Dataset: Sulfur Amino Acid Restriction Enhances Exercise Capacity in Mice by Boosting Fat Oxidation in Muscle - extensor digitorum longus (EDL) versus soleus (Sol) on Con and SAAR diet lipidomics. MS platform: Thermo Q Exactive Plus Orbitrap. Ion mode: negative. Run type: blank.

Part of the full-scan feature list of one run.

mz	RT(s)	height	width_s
819.650	1156	7.2e4	72
255.363	1157	7.3e4	125
535.546	1159	1.3e5	11
808.776	1159	9.4e4	8
255.366	1159	7.5e4	20
283.420	1159	6.9e4	20
761.313	1159	6.6e4	18
744.293	1159	6.5e4	20
283.118	1159	6.5e4	63
283.111	1160	8.1e4	87
311.150	1160	7.5e4	28
703.734	1161	1.4e5	31
963.785	1161	9.7e4	14
742.981	1161	8.8e4	65
820.776	1161	7.2e4	8
760.281	1163	1.5e5	35
744.268	1164	7.3e4	15
737.643	1164	6.9e4	11
989.802	1166	4.2e5	15
969.995	1166	8.2e4	18
748.387	1166	6.9e4	84
397.332	1166	6.7e4	66
994.788	1166	6.4e4	24
758.955	1167	1.8e5	63
967.762	1167	8.2e4	100
255.102	1167	8.1e4	66
822.791	1170	1.3e5	11
822.644	1170	7.1e4	111
425.364	1170	6.9e4	190
553.281	1170	6.7e4	164
213.186	1170	6.4e4	145
549.561	1171	7.4e4	39
998.862	1171	6.7e4	80
991.766	1173	1.3e5	17
910.519	1177	1.4e5	10
934.565	1178	2.3e6	11
937.534	1178	2.4e5	10
717.749	1178	1.2e5	38
977.796	1178	6.4e4	129
283.418	1180	8.9e4	59
760.298	1181	2.1e5	18
744.283	1181	1.0e5	18
745.780	1182	1.2e5	31
563.578	1182	6.5e4	14
223.849	1184	6.7e4	70
287.114	1184	6.5e4	53
742.984	1187	8.9e4	8
761.285	1188	7.4e4	7
722.650	1190	6.7e4	83
343.176	1197	6.7e4	17
760.298	1198	2.1e5	8
744.280	1198	1.0e5	8
397.159	1198	8.9e4	74
489.153	1198	7.0e4	56
553.911	1198	7.0e4	283
319.817	1198	6.4e4	18
313.175	1198	6.3e4	49
255.088	1202	6.9e4	24
283.113	1204	7.3e4	21
962.596	1205	8.7e5	13
965.567	1205	8.9e4	10
742.330	1205	6.6e4	10
255.361	1206	6.9e4	15
387.202	1208	6.6e4	116
737.643	1208	6.5e4	34
787.827	1212	7.5e4	49
321.814	1212	6.7e4	8
313.175	1212	6.6e4	10
747.645	1213	6.5e4	50
758.958	1215	2.1e5	29
742.985	1215	9.6e4	31
740.590	1215	7.0e4	157
744.266	1216	8.1e4	15
283.414	1216	7.0e4	15
760.307	1218	1.8e5	21
744.292	1218	9.2e4	43
301.166	1218	7.6e4	46
454.172	1219	6.5e4	53
801.843	1226	9.0e4	48
994.793	1230	7.0e4	29
990.627	1233	2.8e5	13
250.054	1233	7.3e4	212
742.971	1234	8.1e4	10
760.313	1237	1.6e5	38
659.550	1237	6.8e4	55
255.124	1237	6.5e4	69
977.796	1237	6.4e4	21
758.960	1239	2.1e5	13
